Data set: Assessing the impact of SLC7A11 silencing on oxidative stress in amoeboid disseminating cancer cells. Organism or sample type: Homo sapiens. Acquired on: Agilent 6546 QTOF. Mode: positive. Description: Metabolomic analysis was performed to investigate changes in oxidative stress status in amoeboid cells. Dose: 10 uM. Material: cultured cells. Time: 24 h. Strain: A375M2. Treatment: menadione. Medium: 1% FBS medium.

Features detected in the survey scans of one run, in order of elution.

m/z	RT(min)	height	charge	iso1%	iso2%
941.123	12.48	2.0e4	-	-	-
1149.588	12.48	1.6e4	3	154	-
941.030	12.48	1.6e4	-	-	-
1037.231	12.48	1.6e4	-	-	-
1478.318	12.48	1.5e4	-	-	-
940.930	12.48	1.4e4	-	-	-
1478.181	12.48	1.4e4	-	-	-
1037.026	12.48	1.3e4	-	-	-
1478.199	12.48	1.2e4	-	-	-
941.305	12.48	1.2e4	-	-	-
1037.437	12.48	1.1e4	-	-	-
1152.146	12.48	1.0e4	3	110	-
1152.588	12.48	9.9e3	-	-	-
1149.470	12.48	8.9e3	3	283	-
1149.612	12.48	8.6e3	-	-	-
1154.475	12.48	8.6e3	-	-	-
1169.358	12.48	8.5e3	-	-	-
1315.394	12.48	8.4e3	-	-	-
1154.585	12.48	8.3e3	-	-	-
1282.514	12.48	8.0e3	-	-	-
1152.268	12.48	8.0e3	-	-	-
1169.475	12.48	7.3e3	-	-	-
1320.401	12.48	7.0e3	-	-	-
1296.655	12.48	6.7e3	-	-	-
1034.933	12.49	2.2e4	-	-	-
1149.704	12.49	2.2e4	3	119	-
1293.288	12.49	2.0e4	2	79	-
1293.783	12.49	1.9e4	-	-	-
940.941	12.49	1.6e4	-	-	-
1293.159	12.49	1.6e4	2	124	-
941.216	12.49	1.5e4	-	-	-
940.848	12.49	1.5e4	-	-	-
1037.426	12.49	1.4e4	-	-	-
1478.461	12.49	1.1e4	-	-	-
942.846	12.49	1.1e4	-	-	-
942.936	12.49	1.1e4	-	-	-
1293.930	12.49	1.1e4	-	-	-
1293.031	12.49	1.1e4	2	250	-
1296.291	12.49	9.6e3	-	-	-
1315.534	12.49	9.1e3	-	-	-
1460.483	12.49	8.5e3	-	-	-
1024.940	12.49	8.3e3	-	-	-
1039.127	12.49	8.1e3	-	-	-
1299.025	12.49	8.1e3	-	-	-
1038.928	12.49	7.8e3	-	-	-
1039.530	12.49	7.7e3	-	-	-
1477.763	12.49	7.3e3	1	97	-
1298.158	12.49	7.2e3	2	112	-
1154.030	12.49	7.0e3	-	-	-
1173.802	12.49	6.6e3	-	-	-
1034.828	12.51	1.9e4	-	-	-
298.316	12.51	1.9e4	-	-	-
1034.736	12.51	1.6e4	2	129	-
1478.046	12.51	1.4e4	-	-	-
1293.177	12.51	1.4e4	-	-	-
1293.555	12.51	1.4e4	-	-	-
1037.331	12.51	1.2e4	-	-	-
1037.129	12.51	1.1e4	-	-	-
1478.345	12.51	1.1e4	-	-	-
943.026	12.51	9.7e3	-	-	-
1477.911	12.51	9.5e3	1	71	-
940.756	12.51	9.3e3	-	-	-
943.123	12.51	8.8e3	-	-	-
1478.599	12.51	8.2e3	-	-	-
1315.293	12.51	7.7e3	-	-	-
1296.409	12.51	7.6e3	-	-	-
1035.531	12.51	7.6e3	-	-	-
1315.639	12.51	7.3e3	-	-	-
1039.333	12.51	7.0e3	-	-	-
1315.672	12.51	6.6e3	-	-	-
1477.886	12.53	1.1e4	1	61	-
1294.053	12.53	1.1e4	-	-	-
1034.951	12.53	1.0e4	-	-	-
1315.410	12.53	9.7e3	-	-	-
1152.490	12.53	8.7e3	-	-	-
1152.707	12.53	8.3e3	-	-	-
1154.806	12.53	8.2e3	-	-	-
1169.696	12.53	7.7e3	-	-	-
1296.036	12.53	7.2e3	-	-	-
1308.918	12.53	7.0e3	2	96	-
1154.355	12.53	6.9e3	3	135	-
1152.377	12.54	8.6e3	-	-	-
1298.276	12.54	7.9e3	-	-	-
1481.032	12.54	7.9e3	-	-	-
1154.597	12.54	7.3e3	-	-	-
1296.170	12.54	6.9e3	-	-	-
1320.295	12.54	5.5e3	-	-	-
1035.233	12.56	1.4e4	-	-	-
657.223	12.56	9.6e3	-	-	-
1298.402	12.56	6.6e3	-	-	-
1152.129	12.56	6.5e3	-	-	-
1295.912	12.56	6.2e3	-	-	-
1052.624	12.56	5.8e3	-	-	-
1163.694	12.56	5.7e3	-	-	-
1277.923	12.58	1.1e4	-	-	-
1278.167	12.58	9.1e3	-	-	-
1320.280	12.59	7.7e3	-	-	-
1309.292	12.59	6.5e3	-	-	-
1163.928	12.59	6.5e3	-	-	-
1163.821	12.61	6.6e3	-	-	-
1293.054	12.61	5.9e3	-	-	-
1296.537	12.63	8.1e3	-	-	-
1151.914	12.63	5.5e3	-	-	-
1309.165	12.64	6.2e3	-	-	-
1136.133	12.66	8.5e3	-	-	-
1163.797	12.66	5.3e3	-	-	-
1309.029	12.68	6.4e3	-	-	-
1034.837	12.68	6.0e3	-	-	-
1293.688	12.69	5.7e3	-	-	-
1309.666	12.69	5.6e3	-	-	-
1149.821	12.71	8.6e3	-	-	-
1277.786	12.71	7.2e3	-	-	-
325.110	12.71	5.9e3	-	-	-
443.183	12.73	3.2e4	-	-	-
1278.163	12.74	8.6e3	-	-	-
351.093	12.78	1.5e4	-	-	-
328.157	12.81	1.6e4	-	-	-
306.176	12.81	1.2e4	-	-	-
296.155	12.84	6.7e3	-	-	-
1225.317	12.89	6.4e3	-	-	-
1278.034	12.89	6.3e3	-	-	-
1222.037	12.91	1.3e4	-	-	-
1069.657	12.91	1.2e4	-	-	-
1069.524	12.91	1.1e4	-	-	-
1069.402	12.91	1.1e4	2	85	-
1222.763	12.91	8.0e3	-	-	-
1222.060	12.91	7.0e3	-	-	-
1221.896	12.91	6.6e3	1	111	-
1426.059	12.91	6.5e3	-	-	-
1225.754	12.91	5.6e3	-	-	-
1222.463	12.93	1.6e4	-	-	-
1222.329	12.93	1.5e4	-	-	-
1222.180	12.93	1.5e4	-	-	-
1222.596	12.93	1.4e4	-	-	-
1069.540	12.93	1.3e4	-	-	-
1069.780	12.93	1.1e4	-	-	-
1221.881	12.93	9.9e3	1	74	-
1222.743	12.93	9.2e3	-	-	-
1426.038	12.93	8.3e3	-	-	-
1425.891	12.93	7.0e3	-	-	-
1222.350	12.93	6.3e3	-	-	-
1222.315	12.94	1.7e4	-	-	-
1222.612	12.94	1.4e4	-	-	-
1069.793	12.94	9.3e3	-	-	-
1425.531	12.94	8.4e3	3	132	-
1425.709	12.94	7.5e3	2	87	-
1425.558	12.96	6.1e3	-	-	-
180.927	12.96	5.4e3	-	-	-
1135.906	12.98	5.4e3	-	-	-
390.876	12.99	6.9e3	-	-	-
1240.337	13.01	7.0e3	-	-	-
1240.035	13.03	6.3e3	-	-	-
1239.900	13.03	5.3e3	-	-	-
1240.203	13.03	5.2e3	-	-	-
1085.157	13.04	5.5e3	-	-	-
1446.711	13.04	5.3e3	-	-	-
523.172	13.06	2.2e4	1	28	-
483.177	13.06	5.9e3	-	-	-
1240.322	13.08	5.2e3	-	-	-
1240.055	13.08	5.2e3	-	-	-
147.078	13.09	1.3e4	-	-	-
158.958	13.11	1.5e4	-	-	-
1240.188	13.11	8.5e3	-	-	-
313.193	13.19	1.6e4	-	-	-
389.244	13.23	1.3e4	-	-	-
471.299	13.24	9.9e3	-	-	-
284.030	13.24	8.4e3	-	-	-
387.147	13.28	9.3e3	-	-	-
301.111	13.28	6.5e3	-	-	-
372.147	13.29	1.6e4	-	-	-
398.124	13.29	7.3e3	-	-	-
313.084	13.31	1.2e4	-	-	-
524.240	13.33	1.2e4	-	-	-
408.113	13.36	8.4e3	-	-	-
221.186	13.36	5.5e3	-	-	-
476.139	13.38	5.7e3	-	-	-
338.152	13.39	3.0e4	1	17	-
246.054	13.43	2.5e4	-	-	-
289.117	13.43	2.4e4	-	-	-
228.044	13.43	1.2e4	-	-	-
290.114	13.43	1.2e4	-	-	-
368.235	13.43	7.2e3	-	-	-
269.131	13.46	3.3e4	-	-	-
116.939	13.46	1.1e4	-	-	-
409.132	13.48	6.5e3	-	-	-
315.173	13.48	5.9e3	-	-	-
190.083	13.49	1.8e4	-	-	-
633.328	13.49	1.6e4	-	-	-
306.177	13.49	1.3e4	-	-	-
344.131	13.49	8.9e3	-	-	-
412.857	13.49	5.4e3	-	-	-
524.240	13.54	1.2e4	-	-	-
389.090	13.56	9.3e3	-	-	-
471.299	13.58	3.0e4	1	31	-
176.068	13.58	8.8e3	-	-	-
357.083	13.59	3.1e4	1	21	-
160.040	13.59	1.1e4	-	-	-
176.968	13.59	9.4e3	-	-	-
387.148	13.59	8.2e3	-	-	-
126.053	13.59	5.9e3	-	-	-
523.118	13.61	2.5e4	1	29	20
235.071	13.61	1.1e4	-	-	-
155.079	13.61	1.0e4	-	-	-
443.183	13.61	8.3e3	-	-	-
273.080	13.61	6.3e3	-	-	-
257.053	13.63	6.4e3	-	-	-
375.165	13.63	5.1e3	-	-	-
320.155	13.64	1.2e4	-	-	-
461.264	13.66	6.2e3	-	-	-
376.145	13.68	7.8e3	-	-	-
773.264	13.69	1.5e4	-	-	-
460.096	13.69	5.2e3	-	-	-
475.318	13.74	5.7e3	-	-	-
197.126	13.74	5.3e3	-	-	-
102.924	13.76	1.2e4	-	-	-
118.919	13.78	2.8e4	-	-	-
254.112	13.78	7.1e3	-	-	-
427.275	13.81	9.5e3	-	-	-
198.950	13.83	5.5e3	-	-	-
198.182	13.83	5.2e3	-	-	-
266.168	13.84	2.4e4	-	-	-
1410.015	13.91	6.8e3	-	-	-
1208.575	13.93	8.5e3	-	-	-
1209.020	13.93	6.1e3	-	-	-
424.107	13.93	5.5e3	-	-	-
1208.727	13.94	1.3e4	-	-	-
1208.587	13.94	9.6e3	-	-	-
476.139	13.94	7.7e3	-	-	-
1208.602	13.94	5.7e3	-	-	-
471.177	13.96	2.8e4	1	23	-
1208.443	13.96	8.3e3	-	-	-
1208.869	13.96	8.1e3	-	-	-
1208.742	13.96	7.8e3	-	-	-
1208.709	13.96	5.8e3	-	-	-
1209.149	13.96	5.1e3	-	-	-
1211.857	13.96	5.1e3	-	-	-
397.147	13.98	6.5e3	-	-	-
1410.167	13.98	6.3e3	-	-	-
1410.030	13.98	5.1e3	-	-	-
1211.725	13.98	5.1e3	-	-	-
420.205	14.01	1.2e4	1	31	-
1209.300	14.01	5.9e3	-	-	-
311.099	14.03	1.2e4	-	-	-
186.219	14.04	1.1e4	-	-	-
453.182	14.08	1.4e4	-	-	-
469.155	14.08	6.2e3	-	-	-
341.152	14.09	7.8e3	-	-	-
447.287	14.19	1.2e4	-	-	-
451.188	14.19	7.2e3	-	-	-
428.822	14.21	5.7e3	-	-	-
117.929	14.21	5.1e3	-	-	-
289.137	14.23	1.1e4	-	-	-
279.152	14.23	5.1e3	-	-	-
359.321	14.26	5.2e3	-	-	-
236.897	14.31	1.5e4	-	-	-
514.294	14.31	1.2e4	-	-	-
402.125	14.31	5.5e3	-	-	-
453.374	14.33	3.1e4	1	31	-
453.182	14.33	1.2e4	-	-	-
475.355	14.33	9.9e3	-	-	-
298.866	14.33	9.2e3	-	-	-
469.156	14.33	6.8e3	-	-	-
267.117	14.34	5.3e3	-	-	-
360.270	14.36	1.1e4	-	-	-
589.445	14.36	1.1e4	1	36	-
348.183	14.39	5.5e3	-	-	-
311.187	14.39	5.2e3	-	-	-
518.315	14.41	2.8e4	1	34	-
467.390	14.41	1.0e4	-	-	-
497.337	14.43	9.0e3	-	-	-
611.428	14.46	1.9e4	1	43	-
393.111	14.46	9.0e3	-	-	-
366.138	14.46	6.6e3	-	-	-
710.189	14.48	2.6e4	1	45	-
1273.450	14.48	2.2e4	1	77	32
323.590	14.48	1.9e4	2	43	-
449.093	14.48	1.5e4	-	-	-
840.146	14.48	1.4e4	1	34	-
369.105	14.48	1.2e4	-	-	-
481.165	14.48	1.2e4	-	-	-
643.263	14.48	1.1e4	1	42	-
645.210	14.48	1.1e4	2	56	-
694.212	14.48	1.0e4	1	48	-
716.205	14.48	9.8e3	1	45	-
824.172	14.48	5.9e3	-	-	-
862.122	14.48	5.8e3	-	-	-
336.174	14.49	1.3e4	1	25	-
315.602	14.49	9.5e3	-	-	-
846.159	14.49	7.0e3	-	-	-
778.176	14.49	5.9e3	-	-	-
453.182	14.51	1.4e4	1	31	18
469.157	14.51	1.1e4	-	-	-
197.126	14.53	8.7e3	-	-	-
337.193	14.54	8.0e3	-	-	-
281.095	14.54	6.5e3	-	-	-
353.190	14.54	5.3e3	-	-	-
334.291	14.54	5.3e3	-	-	-
496.333	14.56	3.0e4	-	-	-
183.110	14.56	9.4e3	-	-	-
226.250	14.58	1.3e4	-	-	-
155.080	14.58	6.3e3	-	-	-
299.106	14.58	6.1e3	-	-	-
501.190	14.58	5.8e3	-	-	-
362.322	14.58	5.2e3	-	-	-
539.147	14.59	3.0e4	1	34	-
104.106	14.61	8.9e3	-	-	-
491.124	14.63	7.9e3	-	-	-
373.214	14.64	5.4e3	-	-	-
572.407	14.66	8.7e3	1	35	-
453.183	14.68	1.3e4	-	-	-
469.157	14.68	9.2e3	-	-	-
344.207	14.68	8.9e3	-	-	-
212.116	14.69	9.6e3	-	-	-
466.229	14.69	6.4e3	-	-	-
119.084	14.73	1.5e4	-	-	-
191.104	14.73	1.1e4	-	-	-
172.168	14.73	5.5e3	-	-	-
358.232	14.73	5.5e3	-	-	-
366.138	14.74	2.4e4	-	-	-
477.159	14.74	1.1e4	1	23	-
469.178	14.79	2.2e4	1	41	-
365.189	14.79	6.7e3	-	-	-
557.213	14.81	8.2e3	-	-	-
345.083	14.83	2.3e4	1	29	-
271.271	14.83	9.0e3	-	-	-
211.141	14.84	1.9e4	1	20	-
271.162	14.84	5.5e3	-	-	-
313.354	14.86	1.1e4	1	28	-
296.252	14.86	9.5e3	-	-	-
279.153	14.86	6.0e3	-	-	-
453.205	14.88	3.0e4	1	32	-
338.338	14.89	2.6e4	1	31	-
377.346	14.89	2.6e4	1	28	-
301.281	14.89	1.2e4	-	-	-
285.287	14.89	1.0e4	-	-	-
323.263	14.89	8.7e3	-	-	-
555.201	14.89	5.4e3	-	-	-
240.229	14.91	1.1e4	-	-	-
567.272	14.91	1.0e4	1	37	-
142.121	14.91	5.4e3	-	-	-
435.205	14.93	9.9e3	-	-	-
340.278	14.94	3.1e4	1	26	-
318.296	14.94	2.5e4	1	26	16
295.065	14.94	9.3e3	-	-	-
230.246	14.94	7.6e3	-	-	-
877.528	14.94	6.1e3	1	76	-
258.879	14.94	6.0e3	-	-	-
475.287	14.96	5.2e3	-	-	-
218.151	14.96	5.1e3	-	-	-
1023.359	14.98	1.5e4	1	55	-
501.192	14.98	1.0e4	1	31	-
1037.574	14.98	9.6e3	1	62	39
240.133	14.98	7.8e3	-	-	-
565.181	14.99	6.2e3	-	-	-
453.184	14.99	6.2e3	-	-	-
431.193	14.99	5.6e3	-	-	-
384.304	15.01	1.1e4	1	30	-
293.168	15.01	5.2e3	-	-	-
362.322	15.03	1.0e4	-	-	-
519.314	15.03	5.7e3	-	-	-
337.195	15.03	5.2e3	-	-	-
186.219	15.04	7.9e3	-	-	-
249.218	15.06	3.0e4	1	23	-
391.123	15.06	5.9e3	-	-	-
326.313	15.08	8.1e3	-	-	-
323.142	15.08	6.5e3	-	-	-
331.246	15.09	2.8e4	1	22	-
548.334	15.09	6.4e3	-	-	-
240.229	15.11	2.8e4	1	19	-
505.329	15.11	2.0e4	1	34	-
288.286	15.11	1.2e4	-	-	-
501.192	15.11	1.1e4	1	35	-
395.163	15.11	5.7e3	-	-	-
343.292	15.13	3.1e4	1	28	-
469.178	15.13	2.3e4	1	32	-
381.246	15.13	6.7e3	-	-	-
270.073	15.13	6.2e3	2	38	-
353.153	15.13	5.2e3	-	-	-
133.063	15.13	5.1e3	-	-	-
519.142	15.14	8.2e3	1	36	-
198.938	15.14	7.3e3	-	-	-
244.260	15.16	5.4e3	-	-	-
509.097	15.18	8.2e3	1	38	-
323.302	15.19	8.2e3	-	-	-
1037.572	15.19	7.7e3	1	63	-
539.148	15.21	1.1e4	1	31	-
472.189	15.21	8.9e3	-	-	-
1023.360	15.21	8.4e3	1	55	-
267.094	15.21	5.4e3	-	-	-
339.173	15.23	7.0e3	-	-	-
359.236	15.23	5.4e3	-	-	-
451.226	15.24	5.2e3	-	-	-
353.385	15.26	8.5e3	1	28	-
339.131	15.26	7.8e3	-	-	-
250.175	15.31	1.5e4	1	16	-
358.224	15.34	2.0e4	1	34	-
310.268	15.34	7.7e3	-	-	-
773.266	15.36	3.3e4	1	45	13
397.179	15.36	2.7e4	1	25	-
466.236	15.36	1.8e4	1	29	-
